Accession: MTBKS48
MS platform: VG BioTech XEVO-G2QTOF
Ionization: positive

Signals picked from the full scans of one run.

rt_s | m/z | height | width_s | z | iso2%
208 | 226.080 | 3.6e2 | 1 | - | -
208 | 169.980 | 5.0e2 | 1 | - | -
208 | 175.075 | 4.8e2 | 2 | - | -
208 | 440.039 | 4.7e2 | 1 | - | -
208 | 128.949 | 6.1e2 | 1 | - | -
208 | 137.060 | 4.0e2 | 3 | - | -
208 | 165.054 | 4.0e2 | 2 | - | -
208 | 356.120 | 3.8e2 | 2 | - | -
208 | 110.020 | 3.6e2 | 1 | - | -
208 | 595.162 | 4.0e2 | 2 | - | -
208 | 178.036 | 5.5e2 | 2 | - | -
208 | 323.127 | 4.9e2 | 1 | - | -
208 | 127.037 | 3.4e2 | 1 | - | -
209 | 323.135 | 3.9e2 | 1 | - | -
209 | 449.117 | 7.9e2 | 1 | - | -
209 | 182.985 | 5.5e2 | 5 | - | -
209 | 114.037 | 3.9e2 | 2 | - | -
209 | 425.082 | 6.5e2 | 2 | - | -
209 | 612.161 | 5.8e2 | 2 | - | -
209 | 425.085 | 9.8e2 | 1 | - | -
209 | 355.115 | 4.7e2 | 1 | - | -
209 | 154.991 | 4.1e2 | 3 | - | -
209 | 224.068 | 9.9e2 | 2 | - | -
209 | 440.044 | 6.1e2 | 1 | - | -
209 | 224.070 | 9.3e2 | 1 | - | -
209 | 404.154 | 5.2e2 | 2 | - | -
209 | 369.118 | 4.1e2 | 2 | - | -
210 | 225.084 | 4.6e2 | 1 | - | -
210 | 239.064 | 4.0e2 | 1 | - | -
210 | 169.978 | 7.4e2 | 1 | - | -
210 | 177.078 | 4.7e2 | 1 | - | -
210 | 177.054 | 5.9e2 | 3 | - | -
210 | 449.114 | 4.6e2 | 1 | - | -
210 | 611.169 | 7.4e2 | 2 | - | -
210 | 186.958 | 5.9e2 | 1 | - | -
210 | 325.104 | 4.0e2 | 1 | - | -
211 | 279.087 | 3.9e2 | 1 | - | -
211 | 219.061 | 7.5e2 | 2 | - | -
211 | 319.141 | 5.0e2 | 1 | 1 | -
211 | 398.118 | 4.5e2 | 2 | - | -
211 | 171.992 | 3.7e2 | 1 | - | -
211 | 269.062 | 5.7e2 | 1 | - | -
211 | 453.040 | 3.7e2 | 1 | - | -
212 | 398.113 | 5.0e2 | 2 | - | -
212 | 355.117 | 5.3e2 | 1 | - | -
212 | 1344.365 | 5.1e2 | 1 | - | -
212 | 191.033 | 6.0e2 | 1 | - | -
212 | 132.081 | 3.6e2 | 1 | - | -
213 | 209.151 | 7.9e2 | 1 | - | -
213 | 440.117 | 4.3e2 | 1 | - | -
213 | 165.127 | 3.8e2 | 1 | - | -
213 | 179.144 | 4.5e2 | 2 | - | -
213 | 191.144 | 8.9e2 | 3 | - | -
213 | 161.133 | 8.8e2 | 2 | - | -
213 | 163.111 | 6.4e2 | 2 | - | -
213 | 133.101 | 3.7e2 | 1 | - | -
213 | 147.118 | 3.6e2 | 2 | - | -
213 | 123.080 | 3.6e2 | 1 | - | -
213 | 215.073 | 6.3e2 | 1 | - | -
213 | 440.108 | 5.1e2 | 1 | - | -
213 | 169.978 | 7.7e2 | 1 | - | -
213 | 225.148 | 6.4e2 | 2 | - | -
213 | 757.208 | 4.7e2 | 1 | 1 | -
213 | 227.163 | 4.6e2 | 1 | - | -
213 | 149.096 | 9.6e2 | 2 | - | -
213 | 135.117 | 7.9e2 | 2 | - | -
213 | 1345.370 | 6.4e2 | 1 | - | -
213 | 177.077 | 4.5e2 | 2 | - | -
214 | 151.110 | 3.9e2 | 2 | - | -
214 | 215.076 | 6.5e2 | 2 | - | -
214 | 757.216 | 8.4e2 | 1 | 1 | 16
214 | 474.136 | 4.0e2 | 3 | - | -
214 | 493.161 | 6.5e2 | 2 | - | -
214 | 433.112 | 5.2e2 | 2 | - | -
215 | 493.143 | 4.0e2 | 2 | - | -
215 | 268.082 | 5.9e2 | 3 | - | -
215 | 111.020 | 3.9e2 | 2 | - | -
215 | 757.224 | 6.1e2 | 1 | 1 | -
215 | 1345.330 | 4.1e2 | 1 | - | -
215 | 193.085 | 9.8e2 | 1 | - | -
215 | 181.085 | 5.6e2 | 3 | - | -
215 | 161.060 | 3.6e2 | 1 | - | -
215 | 1345.368 | 7.4e2 | 1 | - | -
215 | 460.156 | 5.2e2 | 2 | 1 | -
215 | 448.158 | 3.6e2 | 1 | - | -
216 | 757.211 | 5.4e2 | 1 | - | -
216 | 130.967 | 7.6e2 | 3 | - | -
216 | 169.977 | 6.1e2 | 7 | - | -
216 | 1345.347 | 4.6e2 | 1 | - | -
216 | 182.986 | 5.5e2 | 4 | - | -
217 | 197.118 | 4.6e2 | 2 | - | -
217 | 146.059 | 4.0e2 | 1 | - | -
217 | 1344.369 | 6.1e2 | 1 | - | -
217 | 197.121 | 5.6e2 | 1 | - | -
217 | 492.145 | 4.7e2 | 1 | - | -
218 | 355.117 | 4.9e2 | 1 | - | -
218 | 211.133 | 5.4e2 | 1 | - | -
218 | 86.097 | 4.6e2 | 2 | - | -
218 | 325.106 | 3.8e2 | 1 | - | -
218 | 353.172 | 8.9e2 | 1 | - | -
